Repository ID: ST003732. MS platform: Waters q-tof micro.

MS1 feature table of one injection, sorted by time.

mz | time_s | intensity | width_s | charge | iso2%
896.766 | 503 | 1.5e3 | 3 | 1 | -
839.780 | 503 | 7.5e3 | 2 | 1 | -
830.715 | 503 | 1.5e3 | 1 | - | -
968.866 | 503 | 1.3e3 | 5 | - | -
838.788 | 503 | 9.0e3 | 6 | - | -
859.717 | 503 | 3.5e3 | 3 | 1 | 20
932.769 | 503 | 1.7e3 | 1 | - | -
957.771 | 503 | 1.3e3 | 2 | 1 | -
843.743 | 503 | 4.3e3 | 3 | 1 | -
923.747 | 503 | 2.5e3 | 3 | 1 | -
960.810 | 503 | 2.9e3 | 3 | - | -
936.861 | 503 | 1.4e3 | 3 | - | -
865.789 | 504 | 3.1e3 | 2 | - | -
915.785 | 504 | 2.0e3 | 4 | - | -
860.809 | 504 | 1.5e3 | 2 | - | -
850.800 | 504 | 1.3e3 | 2 | - | -
158.964 | 504 | 2.9e3 | 10 | - | -
915.774 | 504 | 2.4e3 | 3 | 1 | -
918.813 | 504 | 2.2e3 | 3 | - | -
938.845 | 504 | 1.7e3 | 3 | - | -
933.780 | 505 | 4.6e3 | 2 | 1 | -
862.821 | 505 | 1.8e3 | 4 | - | -
915.803 | 505 | 1.5e3 | 1 | - | -
867.788 | 505 | 1.4e3 | 3 | - | -
912.836 | 505 | 4.6e3 | 3 | - | -
917.801 | 505 | 4.5e3 | 2 | - | -
836.809 | 505 | 2.0e3 | 2 | 1 | -
931.761 | 505 | 1.4e3 | 3 | - | -
857.750 | 505 | 1.3e3 | 4 | - | -
963.805 | 505 | 1.3e3 | 2 | - | -
938.856 | 505 | 1.3e3 | 1 | - | -
971.876 | 506 | 5.4e3 | 5 | 1 | -
929.831 | 506 | 2.6e3 | 2 | - | -
955.847 | 506 | 1.5e3 | 2 | - | -
913.841 | 506 | 3.5e3 | 3 | 1 | -
962.821 | 506 | 2.0e3 | 2 | - | -
892.784 | 506 | 1.7e3 | 1 | - | -
951.781 | 506 | 1.1e4 | 5 | 1 | 30
958.875 | 506 | 4.3e3 | 6 | 1 | -
886.824 | 506 | 4.1e3 | 3 | 1 | 27
977.793 | 506 | 3.5e3 | 2 | - | -
913.862 | 506 | 1.4e3 | 3 | - | -
977.783 | 507 | 3.0e3 | 6 | - | -
961.820 | 507 | 3.4e3 | 11 | - | -
960.883 | 507 | 2.1e3 | 3 | 1 | -
973.881 | 507 | 1.6e3 | 4 | - | -
708.509 | 507 | 1.6e3 | 6 | - | -
956.866 | 508 | 9.8e3 | 7 | 1 | -
939.855 | 508 | 1.4e3 | 5 | 1 | -
997.887 | 508 | 1.3e3 | 7 | - | -
1032.883 | 508 | 1.3e3 | 3 | 1 | -
605.552 | 508 | 1.3e3 | 3 | - | -
982.882 | 508 | 4.2e3 | 7 | 1 | 48
908.847 | 508 | 3.9e3 | 3 | - | -
934.875 | 509 | 3.8e3 | 4 | 1 | 23
912.832 | 509 | 3.5e3 | 1 | - | -
886.797 | 509 | 2.8e3 | 2 | - | -
860.799 | 509 | 1.4e3 | 1 | 1 | -
902.752 | 509 | 3.3e3 | 3 | 1 | -
1009.900 | 509 | 1.9e3 | 3 | 1 | -
913.830 | 509 | 1.6e3 | 5 | - | -
937.809 | 509 | 1.3e3 | 1 | - | -
579.540 | 510 | 2.7e3 | 2 | - | -
411.398 | 510 | 1.3e3 | 3 | - | -
984.890 | 510 | 1.7e3 | 2 | - | -
882.853 | 510 | 2.4e3 | 1 | - | -
326.379 | 511 | 1.5e3 | 7 | - | -
977.793 | 511 | 2.8e3 | 4 | - | -
708.507 | 511 | 1.4e3 | 6 | - | -
962.830 | 511 | 2.2e3 | 4 | - | -
926.760 | 512 | 2.9e3 | 1 | - | -
978.797 | 512 | 2.2e3 | 7 | 1 | -
589.559 | 512 | 1.4e3 | 5 | - | -
888.831 | 512 | 1.5e3 | 2 | - | -
935.784 | 512 | 1.5e3 | 2 | - | -
903.851 | 512 | 3.1e3 | 3 | - | -
944.865 | 512 | 2.6e3 | 4 | - | -
987.833 | 512 | 1.4e3 | 8 | - | -
959.876 | 513 | 1.9e3 | 3 | 1 | -
962.822 | 513 | 1.8e3 | 6 | - | -
589.552 | 513 | 1.8e3 | 2 | 1 | -
888.842 | 513 | 1.7e3 | 1 | - | -
940.782 | 513 | 1.7e3 | 4 | - | -
862.822 | 513 | 9.9e3 | 4 | 1 | -
918.849 | 513 | 6.5e3 | 4 | - | -
923.806 | 513 | 3.1e3 | 2 | 1 | -
1009.899 | 513 | 1.7e3 | 6 | - | -
936.798 | 513 | 1.3e3 | 2 | - | -
867.782 | 513 | 9.4e3 | 4 | 1 | 21
939.777 | 513 | 2.5e3 | 4 | - | -
845.793 | 513 | 1.4e3 | 2 | - | -
890.842 | 514 | 2.4e3 | 3 | 1 | -
696.663 | 514 | 1.5e3 | 2 | 1 | -
865.840 | 514 | 2.1e3 | 3 | - | -
960.864 | 514 | 1.6e3 | 3 | - | -
923.802 | 514 | 2.6e3 | 2 | 1 | -
944.883 | 514 | 1.6e3 | 2 | - | -
913.762 | 514 | 2.6e3 | 4 | - | -
910.767 | 514 | 1.4e3 | 4 | - | -
563.540 | 514 | 1.0e4 | 3 | 1 | -
